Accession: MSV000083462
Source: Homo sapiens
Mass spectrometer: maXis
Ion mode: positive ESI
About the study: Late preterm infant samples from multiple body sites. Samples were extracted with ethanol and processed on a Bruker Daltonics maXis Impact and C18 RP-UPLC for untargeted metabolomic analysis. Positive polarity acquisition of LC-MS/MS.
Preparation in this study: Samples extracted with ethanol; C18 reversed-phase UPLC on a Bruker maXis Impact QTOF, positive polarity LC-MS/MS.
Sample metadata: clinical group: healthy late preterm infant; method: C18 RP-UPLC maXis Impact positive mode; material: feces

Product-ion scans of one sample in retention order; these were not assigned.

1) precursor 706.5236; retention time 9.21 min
```
87.0452; 256
99.0815; 270
101.0967; 72
108.0868; 375
115.0759; 315
117.0919; 707
137.1080; 113
157.1234; 285
166.1298; 148
175.1335; 575
176.1372; 82
184.0750; 128
233.1765; 191
365.1384; 999
366.1410; 198
702.9686; 99
703.4590; 103
703.5343; 96
```

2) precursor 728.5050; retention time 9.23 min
```
117.0914; 35
157.1027; 14
175.1344; 24
186.1262; 22
331.2123; 16
371.2399; 16
389.2555; 46
447.2927; 44
505.3427; 40
563.3789; 33
621.4255; 24
679.4614; 22
725.5054; 231
725.8405; 279
726.1725; 211
726.5085; 96
726.8454; 31
728.5048; 999
```

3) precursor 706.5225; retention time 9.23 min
```
87.0456; 358
99.0811; 187
101.0986; 56
108.0871; 395
115.0764; 350
117.0919; 759
137.1079; 165
157.1230; 283
166.1290; 117
175.1337; 625
184.0753; 141
233.1756; 196
291.2196; 70
309.2292; 74
365.1388; 999
366.1405; 167
702.9542; 64
703.4740; 59
```

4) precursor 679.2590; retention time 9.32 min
```
184.0746; 257
185.0760; 26
337.1066; 491
338.1093; 96
365.1385; 999
366.1412; 241
367.1459; 25
```

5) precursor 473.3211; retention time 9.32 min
```
106.0503; 136
249.0683; 135
305.1323; 458
306.1352; 118
361.1960; 999
362.1997; 225
417.2544; 109
418.2677; 81
471.3327; 56
471.3697; 47
473.3215; 90
```

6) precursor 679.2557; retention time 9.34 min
```
184.0743; 279
185.0767; 32
337.1069; 516
338.1091; 104
365.1388; 999
366.1418; 206
367.1466; 27
```

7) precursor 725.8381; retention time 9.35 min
```
115.0754; 40
117.0919; 65
380.2500; 48
389.2528; 63
409.2700; 64
438.2886; 82
438.8014; 40
447.2955; 73
467.3153; 77
496.3385; 72
496.8391; 35
505.3428; 46
525.3539; 43
563.3848; 39
621.4307; 72
679.4641; 68
723.3951; 76
725.8398; 999
```

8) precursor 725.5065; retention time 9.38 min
```
117.0926; 66
157.1216; 53
175.1319; 45
186.1240; 70
389.2538; 66
409.2671; 62
438.2896; 77
447.2919; 73
467.3133; 66
467.8142; 50
496.3344; 93
505.3389; 78
525.3515; 55
563.3848; 55
621.4268; 45
679.4664; 69
723.3987; 110
725.5035; 999
```

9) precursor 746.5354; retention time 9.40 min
```
108.0867; 189
115.0755; 287
117.0916; 999
157.1215; 249
175.1337; 759
186.1248; 230
233.1753; 352
313.1980; 267
331.2115; 295
389.2538; 678
447.2953; 641
448.3010; 215
505.3384; 602
563.3809; 506
621.4258; 454
622.4268; 174
679.4661; 394
737.5094; 404
```

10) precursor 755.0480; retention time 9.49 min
```
99.0820; 329
115.0765; 326
117.0910; 571
157.1028; 568
157.1231; 319
175.1334; 680
186.1248; 460
313.2002; 413
371.2404; 311
389.2528; 618
445.2391; 351
447.2991; 999
448.2951; 344
505.3376; 745
563.3824; 606
621.4214; 590
679.4703; 585
737.4977; 354
```

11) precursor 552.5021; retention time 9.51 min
```
238.2531; 43
250.2533; 110
252.2677; 65
262.2533; 267
263.2388; 254
264.2413; 68
264.2649; 43
266.2506; 72
268.2647; 88
272.2603; 36
280.2658; 999
281.2690; 258
298.2758; 254
299.2804; 81
314.2695; 72
534.4877; 69
550.6340; 221
552.5044; 41
```

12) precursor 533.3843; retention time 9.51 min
```
337.1071; 36
354.8193; 36
381.8001; 48
426.7996; 43
531.3941; 200
533.3840; 999
```

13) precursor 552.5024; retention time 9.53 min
```
93.0722; 44
109.0640; 39
245.2277; 57
250.2547; 101
262.2549; 305
263.2407; 235
264.2412; 48
264.2638; 57
266.2520; 56
280.2652; 999
281.2673; 205
282.2766; 75
296.2580; 47
298.2746; 126
299.2806; 42
314.2704; 52
534.4863; 73
550.6358; 280
```

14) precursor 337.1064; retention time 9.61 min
```
97.0994; 45
335.1846; 100
337.1057; 999
```

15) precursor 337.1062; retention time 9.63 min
```
86.0622; 41
335.1838; 32
335.3495; 32
337.1061; 999
```

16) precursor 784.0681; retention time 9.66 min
```
99.0822; 371
117.0920; 999
157.1062; 450
175.1332; 705
184.0741; 346
186.1246; 602
233.1746; 500
313.2007; 279
331.2097; 372
371.2394; 267
389.2557; 941
447.2968; 606
505.3405; 832
563.3796; 902
621.4180; 625
622.4213; 270
679.4633; 537
737.5008; 529
```

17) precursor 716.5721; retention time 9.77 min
```
247.2425; 23
252.2693; 208
253.2730; 45
264.2697; 999
265.2730; 207
272.2594; 45
282.2802; 132
283.2838; 24
506.4954; 85
507.4998; 35
518.4973; 286
519.4996; 103
520.5085; 55
536.5069; 182
537.5107; 71
698.5601; 82
699.5644; 38
```

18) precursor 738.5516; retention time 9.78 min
```
117.0932; 17
175.1333; 21
186.1275; 18
233.1765; 18
380.2533; 21
389.2518; 26
408.2558; 18
409.2661; 25
438.2892; 26
447.2927; 20
467.3085; 33
467.8163; 17
496.3320; 33
505.3362; 31
525.3512; 22
563.3814; 21
735.5034; 18
738.5533; 999
```

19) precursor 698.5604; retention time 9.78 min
```
184.0736; 389
252.2693; 212
264.2700; 999
265.2719; 187
266.2690; 30
272.2613; 35
282.2787; 53
506.5015; 52
507.5033; 35
518.4951; 286
519.4980; 101
520.5086; 62
521.5134; 48
536.5118; 60
537.5075; 55
622.0332; 84
695.5504; 60
698.5626; 110
```

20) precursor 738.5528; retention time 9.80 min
```
117.0927; 50
175.1326; 39
233.1759; 34
380.2484; 38
389.2510; 58
409.2740; 40
438.2910; 49
447.2906; 32
467.3137; 52
467.8147; 33
496.3342; 60
505.3346; 40
525.3519; 49
563.3821; 39
679.4688; 34
735.1690; 30
735.5070; 44
738.5544; 999
```

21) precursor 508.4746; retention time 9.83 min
```
236.2394; 43
250.2521; 80
251.2553; 39
262.2539; 999
263.2570; 219
264.2648; 40
280.2636; 152
281.2667; 39
490.4651; 23
505.3935; 23
```

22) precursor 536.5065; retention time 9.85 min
```
95.0877; 48
252.2696; 67
256.2647; 138
262.2550; 239
263.2374; 163
264.2700; 219
268.2645; 97
280.2640; 999
281.2686; 221
282.2820; 100
298.2759; 458
299.2803; 85
336.8040; 65
354.8191; 51
426.7966; 84
471.8001; 56
518.4924; 51
536.5014; 69
```

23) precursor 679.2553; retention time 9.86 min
```
184.0727; 30
337.1058; 459
338.1107; 106
365.1377; 999
366.1414; 222
367.1427; 39
```

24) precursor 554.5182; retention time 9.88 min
```
236.2364; 25
250.2535; 26
252.2707; 182
253.2721; 32
264.2694; 999
265.2725; 235
282.2803; 305
283.2839; 72
488.4855; 32
518.4952; 25
536.5079; 62
537.5094; 21
```

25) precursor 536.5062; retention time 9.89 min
```
250.2526; 165
252.2710; 131
253.2740; 85
262.2535; 999
263.2539; 214
264.2693; 892
265.2733; 275
280.2645; 598
281.2686; 114
282.2812; 379
298.2768; 326
299.2804; 90
318.7932; 102
354.8141; 75
381.8029; 156
426.8008; 96
489.8084; 75
536.5061; 100
```

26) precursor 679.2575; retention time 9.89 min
```
337.1062; 411
338.1103; 88
365.1379; 999
366.1409; 260
367.1446; 30
```

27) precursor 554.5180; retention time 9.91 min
```
236.2386; 26
250.2563; 21
252.2693; 233
253.2728; 26
254.2495; 20
264.2696; 999
265.2732; 189
282.2809; 301
283.2852; 64
298.2744; 21
488.4881; 40
536.5065; 66
537.5041; 30
551.3768; 29
551.6389; 27
551.7079; 53
```

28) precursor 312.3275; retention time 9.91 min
```
83.0886; 56
105.0350; 316
149.0609; 999
294.3170; 61
312.3264; 469
```

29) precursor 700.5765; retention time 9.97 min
```
184.0732; 55
252.2695; 84
264.2693; 999
265.2726; 193
282.2801; 161
283.2842; 32
490.5015; 25
502.5012; 58
503.5023; 22
504.5183; 28
520.5108; 168
521.5137; 46
682.5649; 78
683.5712; 38
697.5681; 30
```

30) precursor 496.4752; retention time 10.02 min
```
184.0732; 39
208.8839; 32
228.2318; 34
236.2387; 100
238.2536; 174
250.2535; 999
251.2583; 154
264.2723; 78
265.2781; 29
268.2638; 151
269.2648; 45
318.7916; 43
336.8040; 74
354.8150; 46
381.8039; 40
426.7987; 46
478.4655; 29
494.5664; 43
```

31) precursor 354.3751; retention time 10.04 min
```
88.0787; 18
102.0921; 51
116.1059; 36
186.1848; 17
284.2963; 18
354.3749; 999
```

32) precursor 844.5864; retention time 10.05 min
```
117.0918; 62
175.1338; 42
186.1237; 27
215.1466; 29
233.1766; 23
331.2127; 21
389.2529; 33
447.2954; 51
505.3365; 52
563.3798; 57
621.4238; 51
622.4219; 24
679.4659; 57
680.4638; 21
737.5071; 41
738.5110; 32
795.5490; 23
844.5878; 999
```

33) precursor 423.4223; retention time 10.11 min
```
134.9823; 124
135.1152; 52
152.9948; 588
162.9791; 414
180.9895; 999
181.9928; 69
199.0011; 218
237.0553; 99
```

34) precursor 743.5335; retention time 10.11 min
```
115.0767; 536
117.0907; 999
175.1327; 848
186.1247; 594
233.1750; 637
262.2523; 807
389.2521; 617
409.2694; 739
438.2889; 871
447.2965; 916
467.3142; 804
496.3373; 844
505.3339; 552
525.3600; 705
563.3752; 585
621.4216; 573
679.4659; 654
737.5073; 875
```

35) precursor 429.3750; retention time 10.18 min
```
109.1030; 69
149.0979; 148
163.1119; 122
165.0909; 999
166.0935; 165
167.0708; 100
173.0981; 48
177.0925; 96
178.0957; 55
187.1114; 61
191.1072; 226
205.1224; 148
219.1383; 119
233.1518; 48
261.1847; 50
303.2349; 44
427.3003; 75
429.3740; 154
```

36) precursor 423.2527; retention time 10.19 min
```
134.9842; 102
135.1157; 29
152.9941; 401
162.9789; 271
180.9901; 999
198.9997; 154
237.0539; 32
```

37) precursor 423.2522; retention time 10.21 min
```
134.9847; 97
149.1348; 31
152.9951; 412
153.9963; 33
162.9788; 292
180.9903; 999
181.9900; 48
198.9995; 172
237.0518; 61
421.2455; 37
```

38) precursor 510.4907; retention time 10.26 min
```
224.2377; 93
236.2379; 808
237.2416; 165
252.2693; 107
253.2724; 25
254.2483; 128
255.2512; 30
264.2694; 999
265.2730; 219
282.2799; 161
283.2826; 33
492.4800; 41
```

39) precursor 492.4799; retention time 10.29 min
```
95.0866; 37
224.2384; 108
236.2378; 888
237.2409; 135
252.2690; 144
253.2744; 28
254.2498; 139
256.2623; 28
264.2691; 999
265.2722; 237
282.2801; 167
283.2804; 44
336.8042; 51
354.8181; 33
381.8015; 39
426.8020; 24
492.4811; 39
```

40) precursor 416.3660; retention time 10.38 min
```
122.0745; 31
123.0794; 48
138.0703; 21
150.0675; 210
151.0757; 999
152.0798; 129
163.0760; 26
164.0846; 39
177.0923; 36
191.1060; 215
192.1108; 27
416.3678; 286
```

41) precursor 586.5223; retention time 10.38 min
```
87.0455; 32
99.0817; 37
115.0770; 24
117.0918; 62
175.1333; 41
252.2701; 88
253.2740; 45
261.1389; 22
264.2695; 999
265.2733; 235
266.2827; 23
282.2809; 222
283.2827; 56
550.5016; 26
558.0181; 180
559.0302; 40
568.5079; 42
569.5208; 26
```

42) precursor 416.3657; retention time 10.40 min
```
123.0812; 34
139.0739; 28
150.0687; 199
151.0749; 999
152.0814; 59
164.0841; 41
177.0935; 38
191.1061; 222
416.3672; 279
```

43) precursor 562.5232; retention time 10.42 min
```
250.2543; 76
252.2700; 116
253.2728; 24
262.2541; 624
263.2570; 146
264.2704; 999
265.2731; 192
266.2812; 25
280.2657; 112
281.2650; 31
282.2812; 188
283.2846; 34
544.5157; 65
```

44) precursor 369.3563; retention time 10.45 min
```
81.0717; 158
93.0719; 148
95.0867; 317
105.0716; 232
107.0863; 230
109.1030; 352
119.0870; 186
121.1033; 207
123.1177; 169
133.1027; 286
135.1188; 370
147.1185; 999
149.1342; 226
159.1185; 154
161.1340; 768
175.1495; 337
215.1819; 165
369.3565; 462
```

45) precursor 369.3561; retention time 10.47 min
```
81.0721; 207
93.0713; 164
95.0870; 416
105.0716; 193
107.0864; 177
109.1030; 461
119.0870; 310
121.1024; 239
123.1192; 176
133.1031; 364
135.1188; 396
147.1187; 999
149.1345; 255
161.1349; 593
175.1503; 302
189.1650; 140
215.1819; 223
369.3565; 405
```

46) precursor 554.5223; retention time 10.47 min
```
252.2725; 322
253.2789; 32
264.2720; 999
265.2746; 248
266.2735; 22
272.2646; 27
282.2835; 233
283.2823; 48
300.2953; 28
506.5022; 31
507.5108; 35
518.4991; 83
519.5068; 42
536.5078; 37
538.5216; 41
```

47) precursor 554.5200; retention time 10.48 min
```
236.2416; 30
250.2528; 27
252.2703; 284
253.2717; 57
264.2706; 999
265.2739; 215
266.2744; 26
272.2632; 50
282.2809; 146
283.2871; 32
300.2915; 24
506.4928; 30
518.4993; 60
536.5061; 34
538.5276; 39
```

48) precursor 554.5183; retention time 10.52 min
```
236.2395; 23
250.2528; 25
252.2709; 326
253.2736; 50
264.2703; 999
265.2715; 184
282.2804; 197
283.2886; 25
300.2903; 59
506.4969; 32
518.4915; 52
519.4972; 37
536.5060; 25
538.5115; 42
539.5251; 21
```

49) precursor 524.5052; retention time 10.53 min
```
238.2532; 117
250.2540; 999
251.2569; 219
252.2671; 27
264.2691; 146
265.2719; 36
268.2645; 187
269.2670; 32
282.2822; 23
506.4958; 37
507.4969; 21
```

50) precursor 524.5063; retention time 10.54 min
```
236.2378; 21
238.2538; 121
250.2538; 999
251.2569; 209
252.2643; 35
264.2693; 143
265.2731; 33
268.2643; 172
269.2679; 35
282.2798; 20
506.4974; 41
```

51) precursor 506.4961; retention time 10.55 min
```
236.2383; 24
238.2537; 114
239.2540; 31
250.2535; 999
251.2571; 202
252.2655; 41
264.2684; 144
265.2722; 27
268.2635; 168
269.2699; 23
282.2831; 22
506.4897; 23
```

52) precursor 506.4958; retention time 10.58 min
```
236.2370; 39
238.2541; 150
250.2530; 999
251.2568; 175
252.2664; 38
254.2476; 71
264.2700; 124
268.2652; 151
282.2794; 56
506.4947; 29
```

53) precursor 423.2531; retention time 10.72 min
```
89.0597; 32
95.0861; 27
106.9908; 27
134.9836; 145
152.9729; 26
152.9951; 499
153.9952; 28
162.9796; 401
171.0043; 35
180.9901; 999
181.9925; 52
198.9994; 181
237.0523; 51
255.0594; 34
382.4032; 70
```

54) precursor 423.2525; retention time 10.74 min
```
134.9854; 76
152.9952; 544
153.9949; 27
162.9793; 260
180.9899; 999
181.9922; 27
198.9992; 190
237.0537; 35
382.4068; 65
421.2055; 29
```

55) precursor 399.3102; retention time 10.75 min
```
115.9635; 39
116.9714; 41
396.4206; 233
397.4261; 54
399.3083; 999
```

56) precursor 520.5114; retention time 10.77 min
```
95.0852; 40
250.2520; 35
252.2678; 134
253.2757; 26
256.2607; 21
264.2689; 999
265.2727; 196
282.2786; 183
283.2824; 40
506.5337; 25
```

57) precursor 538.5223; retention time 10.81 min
```
252.2694; 120
253.2727; 23
264.2695; 999
265.2727; 211
282.2798; 172
283.2835; 35
520.5118; 34
```

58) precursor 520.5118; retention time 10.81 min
```
252.2691; 123
253.2734; 25
264.2692; 999
265.2726; 226
282.2797; 174
283.2832; 32
```

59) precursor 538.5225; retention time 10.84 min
```
252.2692; 116
253.2726; 23
264.2695; 999
265.2729; 213
282.2799; 172
283.2833; 35
520.5112; 34
```

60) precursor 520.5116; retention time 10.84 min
```
236.2382; 26
252.2695; 126
253.2722; 23
256.2634; 23
264.2694; 999
265.2727; 219
282.2800; 175
283.2828; 34
520.5108; 21
```
